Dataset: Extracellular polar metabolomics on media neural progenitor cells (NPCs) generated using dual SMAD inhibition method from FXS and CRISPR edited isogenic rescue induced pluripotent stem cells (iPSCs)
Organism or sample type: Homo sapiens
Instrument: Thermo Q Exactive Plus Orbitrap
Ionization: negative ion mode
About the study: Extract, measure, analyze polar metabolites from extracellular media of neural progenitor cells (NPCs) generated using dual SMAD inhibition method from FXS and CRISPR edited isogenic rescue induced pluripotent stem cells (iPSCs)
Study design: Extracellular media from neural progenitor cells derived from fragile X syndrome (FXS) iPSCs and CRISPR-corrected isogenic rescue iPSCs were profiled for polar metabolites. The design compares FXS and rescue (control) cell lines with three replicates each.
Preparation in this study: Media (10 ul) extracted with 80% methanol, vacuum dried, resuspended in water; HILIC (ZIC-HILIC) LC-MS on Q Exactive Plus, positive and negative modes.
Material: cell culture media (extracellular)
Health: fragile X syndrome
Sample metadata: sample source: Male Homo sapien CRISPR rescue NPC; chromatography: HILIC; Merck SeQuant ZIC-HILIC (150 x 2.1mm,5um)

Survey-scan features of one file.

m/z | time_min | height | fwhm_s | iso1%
148.062 | 1.67 | 1.4e5 | 32 | -
79.029 | 1.67 | 1.3e5 | 10 | -
108.032 | 1.67 | 1.1e5 | 35 | -
212.057 | 1.67 | 1.1e5 | 13 | -
201.089 | 1.67 | 1.0e5 | 14 | -
218.068 | 1.67 | 8.5e4 | 61 | -
92.032 | 1.67 | 8.3e4 | 12 | -
137.046 | 1.67 | 8.0e4 | 10 | -
150.041 | 1.67 | 7.6e4 | 111 | -
93.045 | 1.67 | 7.2e4 | 9 | -
76.987 | 1.67 | 7.1e4 | 9 | -
153.066 | 1.67 | 6.7e4 | 10 | -
164.034 | 1.67 | 6.7e4 | 56 | -
160.070 | 1.67 | 6.6e4 | 7 | -
180.077 | 1.67 | 6.5e4 | 22 | -
103.998 | 1.67 | 6.2e4 | 33 | -
187.098 | 1.67 | 5.9e4 | 33 | -
204.052 | 1.67 | 5.8e4 | 9 | -
134.972 | 1.70 | 9.8e4 | 84 | -
136.014 | 1.70 | 7.5e4 | 81 | -
95.984 | 1.70 | 5.8e4 | 7 | -
131.035 | 1.72 | 5.6e5 | 6 | -
149.994 | 1.72 | 7.5e4 | 95 | -
206.046 | 1.72 | 6.1e4 | 9 | -
116.958 | 1.74 | 6.5e4 | 6 | -
105.018 | 1.77 | 7.4e4 | 68 | -
90.970 | 1.79 | 6.0e4 | 48 | -
201.089 | 1.79 | 5.8e4 | 6 | -
397.227 | 1.82 | 1.0e5 | 7 | 25
170.046 | 1.82 | 9.7e4 | 19 | -
172.070 | 1.82 | 8.3e4 | 16 | -
119.043 | 1.82 | 8.2e4 | 19 | -
121.059 | 1.82 | 7.5e4 | 6 | -
189.041 | 1.82 | 7.5e4 | 16 | -
471.119 | 1.82 | 7.1e4 | 8 | 26
197.083 | 1.82 | 6.7e4 | 6 | -
217.073 | 1.82 | 6.5e4 | 9 | -
103.998 | 1.82 | 6.2e4 | 7 | -
218.104 | 1.82 | 6.2e4 | 9 | -
441.253 | 1.82 | 5.9e4 | 9 | -
111.044 | 1.82 | 5.7e4 | 6 | -
309.175 | 1.82 | 2.8e5 | 7 | 16
439.114 | 1.82 | 9.6e4 | 7 | 18
353.201 | 1.84 | 1.8e5 | 7 | 20
279.164 | 1.84 | 1.2e5 | 7 | 15
283.111 | 1.86 | 9.2e4 | 6 | 20
223.028 | 1.86 | 6.9e4 | 16 | -
255.088 | 1.89 | 9.5e4 | 9 | -
251.096 | 1.89 | 1.0e5 | 7 | -
447.135 | 1.89 | 9.9e4 | 10 | 20
252.091 | 1.89 | 7.0e4 | 8 | -
252.073 | 1.91 | 3.7e5 | 6 | 7
253.217 | 1.91 | 2.9e5 | 10 | 19
229.054 | 1.91 | 2.5e5 | 6 | 9
249.077 | 1.91 | 1.5e5 | 8 | 35
279.233 | 1.91 | 5.8e4 | 20 | 20
269.131 | 1.92 | 3.3e5 | 9 | 17
251.202 | 1.92 | 8.6e4 | 9 | -
497.167 | 1.92 | 7.9e4 | 10 | 27
249.153 | 1.92 | 7.4e4 | 8 | -
227.201 | 1.94 | 6.4e5 | 13 | 13
270.208 | 1.94 | 2.3e5 | 9 | -
297.244 | 1.94 | 2.1e5 | 11 | 20
353.049 | 1.94 | 1.3e5 | 13 | 29
277.145 | 1.94 | 8.7e4 | 9 | -
206.163 | 1.94 | 5.9e4 | 13 | -
139.039 | 1.94 | 5.8e4 | 9 | -
495.182 | 1.94 | 2.3e5 | 5 | 21
268.068 | 1.94 | 1.6e5 | 10 | -
299.259 | 1.94 | 1.5e5 | 10 | 21
295.228 | 1.94 | 1.3e5 | 10 | -
269.212 | 1.94 | 1.2e5 | 13 | 19
249.083 | 1.94 | 7.2e4 | 9 | -
611.349 | 1.94 | 7.1e4 | 6 | 43
76.003 | 1.96 | 3.4e5 | 14 | -
225.186 | 1.96 | 2.7e5 | 10 | 16
321.074 | 1.96 | 2.2e5 | 9 | 8
79.956 | 1.96 | 1.6e5 | 10 | -
167.836 | 1.96 | 1.3e5 | 17 | -
114.935 | 1.96 | 9.5e4 | 20 | -
243.196 | 1.96 | 7.7e4 | 14 | -
239.060 | 1.96 | 7.5e4 | 16 | -
294.055 | 1.96 | 7.4e4 | 7 | -
171.831 | 1.96 | 6.7e4 | 16 | -
148.039 | 1.96 | 6.3e4 | 7 | -
332.018 | 1.96 | 5.9e4 | 6 | -
241.072 | 1.96 | 2.9e5 | 10 | 29
271.228 | 1.96 | 2.6e5 | 9 | 23
208.101 | 1.98 | 1.3e5 | 7 | -
197.154 | 1.98 | 1.1e5 | 9 | -
97.003 | 1.98 | 1.0e5 | 12 | -
217.073 | 1.98 | 9.3e4 | 7 | -
94.040 | 1.98 | 8.8e4 | 6 | -
103.002 | 1.98 | 8.0e4 | 16 | -
123.030 | 1.98 | 7.8e4 | 9 | -
135.038 | 1.98 | 7.7e4 | 9 | -
106.043 | 1.98 | 7.6e4 | 6 | -
178.073 | 1.98 | 7.4e4 | 30 | -
180.077 | 1.98 | 7.4e4 | 6 | -
187.073 | 1.98 | 7.1e4 | 9 | -
197.082 | 1.98 | 6.8e4 | 9 | -
267.197 | 1.98 | 6.5e4 | 8 | -
138.055 | 1.98 | 6.2e4 | 65 | -
149.054 | 1.98 | 6.1e4 | 13 | -
124.059 | 1.98 | 5.7e4 | 10 | -
190.062 | 1.98 | 5.7e4 | 10 | -
367.065 | 2.01 | 4.3e5 | 9 | 24
269.140 | 2.01 | 4.2e5 | 8 | 15
185.154 | 2.01 | 1.2e5 | 13 | -
177.055 | 2.01 | 1.2e5 | 13 | -
234.064 | 2.01 | 1.1e5 | 7 | -
288.909 | 2.01 | 1.1e5 | 13 | -
111.044 | 2.01 | 6.3e4 | 16 | -
247.072 | 2.01 | 5.7e4 | 10 | -
315.254 | 2.01 | 6.6e4 | 11 | 20
208.934 | 2.03 | 4.3e5 | 22 | -
286.912 | 2.03 | 2.6e5 | 16 | -
169.833 | 2.03 | 1.5e5 | 17 | -
211.133 | 2.03 | 1.4e5 | 12 | -
313.239 | 2.03 | 1.2e5 | 9 | -
213.186 | 2.03 | 1.0e5 | 14 | -
132.867 | 2.03 | 9.5e4 | 30 | -
146.965 | 2.03 | 5.6e4 | 6 | -
209.154 | 2.06 | 9.1e4 | 9 | -
169.122 | 2.06 | 6.8e4 | 6 | -
139.039 | 2.06 | 6.2e4 | 10 | -
168.049 | 2.06 | 6.1e4 | 7 | -
236.078 | 2.06 | 2.7e5 | 9 | -
253.145 | 2.06 | 1.5e5 | 9 | 8
188.111 | 2.08 | 2.5e5 | 10 | -
249.032 | 2.08 | 2.3e5 | 7 | 9
273.135 | 2.08 | 6.8e4 | 10 | -
94.982 | 2.08 | 6.0e4 | 10 | -
94.040 | 2.08 | 6.0e4 | 6 | -
126.027 | 2.08 | 5.9e4 | 7 | -
76.987 | 2.11 | 6.9e4 | 6 | -
150.041 | 2.11 | 6.5e4 | 13 | -
220.101 | 2.13 | 2.8e5 | 10 | -
155.107 | 2.13 | 1.5e5 | 10 | -
113.060 | 2.13 | 5.8e4 | 16 | -
221.081 | 2.13 | 8.3e4 | 8 | -
165.040 | 2.15 | 1.4e5 | 38 | -
218.979 | 2.15 | 8.7e4 | 7 | -
218.104 | 2.15 | 7.2e4 | 14 | -
169.051 | 2.18 | 1.7e5 | 12 | -
199.073 | 2.18 | 1.4e5 | 14 | -
115.029 | 2.18 | 1.3e5 | 9 | -
158.054 | 2.18 | 1.3e5 | 12 | -
172.070 | 2.18 | 1.3e5 | 14 | -
188.093 | 2.18 | 1.2e5 | 12 | -
170.046 | 2.18 | 1.0e5 | 10 | -
106.036 | 2.18 | 1.0e5 | 10 | -
197.082 | 2.18 | 9.3e4 | 10 | -
203.057 | 2.18 | 8.8e4 | 12 | -
92.032 | 2.18 | 8.5e4 | 23 | -
121.059 | 2.18 | 8.4e4 | 9 | -
177.055 | 2.18 | 8.2e4 | 7 | -
139.014 | 2.18 | 8.1e4 | 6 | -
155.070 | 2.18 | 7.6e4 | 14 | -
187.081 | 2.18 | 7.2e4 | 7 | -
165.066 | 2.18 | 7.2e4 | 25 | -
148.039 | 2.18 | 7.0e4 | 17 | -
153.066 | 2.18 | 6.7e4 | 12 | -
122.054 | 2.18 | 6.7e4 | 13 | -
180.077 | 2.18 | 6.6e4 | 12 | -
238.085 | 2.18 | 6.3e4 | 6 | -
94.976 | 2.18 | 6.2e4 | 9 | -
282.021 | 2.18 | 6.1e4 | 7 | -
226.084 | 2.18 | 5.8e4 | 4 | -
277.018 | 2.20 | 1.9e5 | 8 | 15
99.044 | 2.20 | 1.0e5 | 49 | -
301.145 | 2.21 | 1.1e5 | 10 | 21
329.234 | 2.21 | 6.8e4 | 16 | 18
351.033 | 2.23 | 1.8e5 | 9 | 21
143.113 | 2.23 | 1.4e5 | 9 | -
163.075 | 2.23 | 1.3e5 | 9 | -
168.049 | 2.23 | 6.6e4 | 12 | -
375.182 | 2.23 | 1.5e5 | 9 | -
187.006 | 2.25 | 1.2e5 | 9 | -
108.032 | 2.25 | 1.1e5 | 27 | -
143.070 | 2.25 | 9.1e4 | 33 | -
123.066 | 2.25 | 8.0e4 | 9 | -
137.046 | 2.25 | 7.5e4 | 6 | -
165.018 | 2.25 | 6.4e4 | 9 | -
156.943 | 2.25 | 6.3e4 | 10 | -
164.034 | 2.25 | 6.2e4 | 13 | -
242.176 | 2.27 | 4.1e5 | 7 | 14
94.003 | 2.27 | 2.4e5 | 6 | -
115.014 | 2.27 | 1.3e5 | 4 | -
140.045 | 2.27 | 1.2e5 | 20 | -
100.998 | 2.27 | 1.1e5 | 17 | -
84.027 | 2.27 | 1.0e5 | 33 | -
104.024 | 2.27 | 1.0e5 | 9 | -
221.104 | 2.27 | 9.9e4 | 10 | -
97.003 | 2.27 | 8.4e4 | 13 | -
121.003 | 2.27 | 8.2e4 | 14 | -
94.040 | 2.27 | 7.9e4 | 6 | -
149.071 | 2.27 | 7.0e4 | 48 | -
154.050 | 2.27 | 6.3e4 | 13 | -
125.071 | 2.27 | 6.3e4 | 9 | -
141.029 | 2.27 | 5.9e4 | 9 | -
217.976 | 2.27 | 5.9e4 | 6 | -
117.927 | 2.30 | 8.0e4 | 14 | -
90.970 | 2.30 | 5.8e4 | 7 | -
229.941 | 2.32 | 1.2e5 | 7 | -
196.028 | 2.32 | 1.1e5 | 7 | -
366.081 | 2.32 | 5.8e4 | 7 | 20
170.081 | 2.32 | 5.7e4 | 9 | -
415.140 | 2.33 | 1.1e5 | 7 | 25
207.012 | 2.35 | 5.3e5 | 7 | -
185.027 | 2.35 | 5.2e5 | 9 | 11
129.091 | 2.35 | 4.1e5 | 14 | -
105.018 | 2.35 | 7.5e4 | 13 | -
134.972 | 2.35 | 6.5e4 | 7 | -
107.049 | 2.35 | 6.0e4 | 7 | -
243.044 | 2.35 | 5.7e4 | 7 | 18
514.285 | 2.35 | 5.9e4 | 9 | 24
171.048 | 2.37 | 1.7e5 | 7 | -
171.102 | 2.37 | 1.6e5 | 32 | -
144.066 | 2.37 | 9.0e4 | 74 | -
228.160 | 2.37 | 6.9e4 | 6 | -
231.124 | 2.37 | 6.3e4 | 6 | -
215.092 | 2.39 | 1.4e5 | 10 | -
231.974 | 2.39 | 8.8e4 | 8 | -
149.060 | 2.39 | 7.9e4 | 7 | -
215.997 | 2.39 | 7.1e4 | 9 | -
126.027 | 2.39 | 7.0e4 | 13 | -
285.126 | 2.40 | 5.6e5 | 6 | 21
232.024 | 2.40 | 6.2e4 | 6 | -
133.059 | 2.42 | 3.8e5 | 9 | -
89.013 | 2.42 | 3.8e5 | 6 | -
186.022 | 2.42 | 3.5e5 | 11 | -
225.089 | 2.42 | 3.4e5 | 3 | -
156.056 | 2.42 | 3.3e5 | 7 | -
147.030 | 2.42 | 2.2e5 | 6 | -
155.035 | 2.42 | 1.7e5 | 6 | -
182.046 | 2.42 | 1.6e5 | 9 | -
85.065 | 2.42 | 1.6e5 | 6 | -
172.070 | 2.42 | 1.6e5 | 9 | -
214.962 | 2.42 | 1.5e5 | 7 | -
212.005 | 2.42 | 1.5e5 | 19 | -
229.084 | 2.42 | 1.4e5 | 3 | -
117.045 | 2.42 | 1.4e5 | 12 | -
172.051 | 2.42 | 1.2e5 | 9 | -
119.043 | 2.42 | 1.1e5 | 6 | -
157.086 | 2.42 | 1.1e5 | 43 | -
187.097 | 2.42 | 1.1e5 | 13 | -
95.060 | 2.42 | 1.1e5 | 17 | -
118.897 | 2.42 | 1.0e5 | 10 | -
236.093 | 2.42 | 9.9e4 | 5 | -
109.028 | 2.42 | 9.9e4 | 55 | -
249.089 | 2.42 | 9.5e4 | 4 | -
137.071 | 2.42 | 9.1e4 | 48 | -
242.068 | 2.42 | 8.1e4 | 16 | -
271.095 | 2.42 | 8.1e4 | 4 | -
228.052 | 2.42 | 7.9e4 | 4 | -
138.055 | 2.42 | 7.6e4 | 9 | -
189.041 | 2.42 | 7.4e4 | 17 | -
142.032 | 2.42 | 7.4e4 | 6 | -
294.111 | 2.42 | 7.1e4 | 4 | -
226.084 | 2.42 | 6.4e4 | 4 | -
155.045 | 2.42 | 6.3e4 | 20 | -
276.100 | 2.42 | 5.9e4 | 4 | -
273.111 | 2.42 | 5.9e4 | 4 | -
230.013 | 2.42 | 4.3e5 | 11 | -
450.917 | 2.42 | 5.8e4 | 9 | -
116.927 | 2.44 | 6.1e5 | 20 | -
100.021 | 2.44 | 1.7e5 | 11 | -
144.011 | 2.44 | 1.2e5 | 9 | -
199.006 | 2.44 | 8.6e4 | 14 | -
97.181 | 2.44 | 6.8e4 | 6 | -
164.071 | 2.44 | 5.8e4 | 20 | -
93.033 | 2.47 | 7.0e5 | 146 | -
266.090 | 2.47 | 8.7e4 | 20 | -
182.963 | 2.47 | 7.5e4 | 9 | -
166.887 | 2.49 | 3.5e5 | 10 | -
226.891 | 2.49 | 2.7e5 | 10 | -
118.899 | 2.49 | 2.5e5 | 10 | -
151.039 | 2.49 | 1.2e5 | 36 | -
118.944 | 2.49 | 8.0e4 | 6 | -
118.862 | 2.49 | 7.7e4 | 7 | -
336.860 | 2.49 | 6.4e4 | 7 | -
279.092 | 2.49 | 6.2e4 | 11 | -
222.897 | 2.51 | 7.1e5 | 10 | -
196.010 | 2.51 | 5.0e5 | 14 | -
87.007 | 2.51 | 3.6e5 | 30 | -
90.970 | 2.51 | 9.6e4 | 37 | -
116.902 | 2.54 | 2.2e5 | 7 | -
127.039 | 2.54 | 8.1e4 | 22 | -
190.061 | 2.54 | 6.1e4 | 6 | -
431.976 | 2.56 | 1.0e5 | 13 | -
95.013 | 2.56 | 1.0e5 | 136 | -
149.035 | 2.56 | 9.9e4 | 9 | -
187.098 | 2.56 | 8.7e4 | 34 | -
136.002 | 2.56 | 8.2e4 | 9 | -
383.057 | 2.56 | 8.1e4 | 10 | -
115.014 | 2.56 | 8.0e4 | 7 | -
218.068 | 2.56 | 7.9e4 | 6 | -
121.059 | 2.56 | 7.3e4 | 6 | -
201.089 | 2.56 | 7.2e4 | 7 | -
178.073 | 2.56 | 7.2e4 | 14 | -
139.039 | 2.56 | 6.5e4 | 9 | -
265.011 | 2.56 | 6.0e4 | 10 | -
149.993 | 2.56 | 5.9e4 | 10 | -
79.956 | 2.58 | 1.2e5 | 11 | -
197.968 | 2.58 | 1.1e5 | 16 | -
150.001 | 2.58 | 8.8e4 | 17 | -
115.029 | 2.58 | 7.8e4 | 9 | -
174.961 | 2.58 | 7.4e4 | 17 | -
353.999 | 2.58 | 7.3e4 | 9 | -
171.011 | 2.58 | 6.9e4 | 10 | -
155.045 | 2.58 | 6.7e4 | 9 | -
189.041 | 2.58 | 6.0e4 | 7 | -
141.029 | 2.58 | 5.9e4 | 9 | -
200.002 | 2.61 | 1.1e5 | 11 | -
164.034 | 2.61 | 6.4e4 | 7 | -
103.998 | 2.61 | 6.2e4 | 37 | -
210.931 | 2.63 | 1.1e5 | 9 | -
135.011 | 2.63 | 1.1e5 | 13 | -
140.071 | 2.63 | 7.3e4 | 75 | -
126.027 | 2.63 | 6.9e4 | 24 | -
132.867 | 2.63 | 6.6e4 | 9 | -
78.918 | 2.63 | 6.1e4 | 9 | -
74.990 | 2.66 | 3.2e5 | 11 | -
165.018 | 2.66 | 5.8e4 | 6 | -
371.060 | 2.68 | 5.0e5 | 14 | 23
79.956 | 2.68 | 1.7e5 | 23 | -
165.978 | 2.68 | 1.0e5 | 7 | -
105.018 | 2.68 | 8.4e4 | 46 | -
140.950 | 2.68 | 6.8e4 | 7 | -
184.991 | 2.68 | 6.5e4 | 6 | -
313.931 | 2.68 | 5.7e4 | 30 | -
155.946 | 2.70 | 2.2e5 | 37 | -
181.991 | 2.70 | 2.0e5 | 13 | -
156.943 | 2.70 | 1.7e5 | 37 | -
139.974 | 2.70 | 6.1e4 | 13 | -
124.990 | 2.73 | 8.9e4 | 11 | -
170.081 | 2.73 | 7.3e4 | 19 | -
103.002 | 2.73 | 6.3e4 | 12 | -
162.066 | 2.75 | 6.4e5 | 29 | -
198.078 | 2.75 | 6.3e5 | 10 | -
177.077 | 2.75 | 5.5e5 | 24 | -
213.089 | 2.75 | 4.6e5 | 10 | -
161.082 | 2.75 | 3.4e5 | 12 | -
94.003 | 2.75 | 3.4e5 | 9 | -
134.071 | 2.75 | 3.3e5 | 12 | -
96.055 | 2.75 | 3.2e5 | 26 | -
133.059 | 2.75 | 3.1e5 | 12 | -
97.039 | 2.75 | 3.1e5 | 27 | -
135.066 | 2.75 | 3.0e5 | 10 | -
228.089 | 2.75 | 2.9e5 | 10 | -
162.078 | 2.75 | 2.7e5 | 26 | -
138.030 | 2.75 | 2.7e5 | 29 | -
152.045 | 2.75 | 2.6e5 | 26 | -
166.061 | 2.75 | 2.4e5 | 9 | -
160.062 | 2.75 | 2.4e5 | 9 | -
191.093 | 2.75 | 2.2e5 | 12 | -
204.088 | 2.75 | 2.1e5 | 24 | -
155.035 | 2.75 | 2.1e5 | 10 | -
148.062 | 2.75 | 2.0e5 | 10 | -
176.082 | 2.75 | 1.8e5 | 23 | -
205.073 | 2.75 | 1.8e5 | 23 | -
177.041 | 2.75 | 1.7e5 | 26 | -
140.045 | 2.75 | 1.6e5 | 16 | -
94.040 | 2.75 | 1.4e5 | 9 | -
257.116 | 2.75 | 1.3e5 | 9 | -
201.089 | 2.75 | 1.3e5 | 29 | -
223.073 | 2.75 | 1.3e5 | 10 | -
108.032 | 2.75 | 1.3e5 | 12 | -
187.073 | 2.75 | 1.2e5 | 6 | -
115.029 | 2.75 | 1.2e5 | 10 | -
147.055 | 2.75 | 1.2e5 | 29 | -
93.044 | 2.75 | 1.1e5 | 23 | -
212.057 | 2.75 | 1.1e5 | 9 | -
154.061 | 2.75 | 1.1e5 | 7 | -
149.054 | 2.75 | 1.1e5 | 27 | -
149.082 | 2.75 | 1.1e5 | 9 | -
218.068 | 2.75 | 1.0e5 | 13 | -
186.041 | 2.75 | 8.7e4 | 12 | -
155.045 | 2.75 | 8.6e4 | 29 | -
187.081 | 2.75 | 7.9e4 | 10 | -
125.071 | 2.75 | 7.7e4 | 10 | -
195.067 | 2.75 | 7.4e4 | 6 | -
149.071 | 2.75 | 7.3e4 | 16 | -
219.088 | 2.75 | 7.0e4 | 7 | -
217.084 | 2.75 | 6.9e4 | 7 | -
256.095 | 2.75 | 6.3e4 | 4 | -
220.101 | 2.75 | 6.2e4 | 27 | -
240.100 | 2.75 | 6.1e4 | 16 | -
245.116 | 2.75 | 5.9e4 | 6 | -
108.019 | 2.78 | 6.6e5 | 14 | -
99.019 | 2.78 | 5.8e5 | 19 | -
76.003 | 2.78 | 3.5e5 | 9 | -
135.030 | 2.78 | 3.1e5 | 27 | -
111.055 | 2.78 | 3.0e5 | 32 | -
98.035 | 2.78 | 1.9e5 | 9 | -
115.050 | 2.78 | 1.7e5 | 16 | -
100.998 | 2.78 | 1.5e5 | 9 | -
104.024 | 2.78 | 1.4e5 | 17 | -
137.046 | 2.78 | 1.4e5 | 7 | -
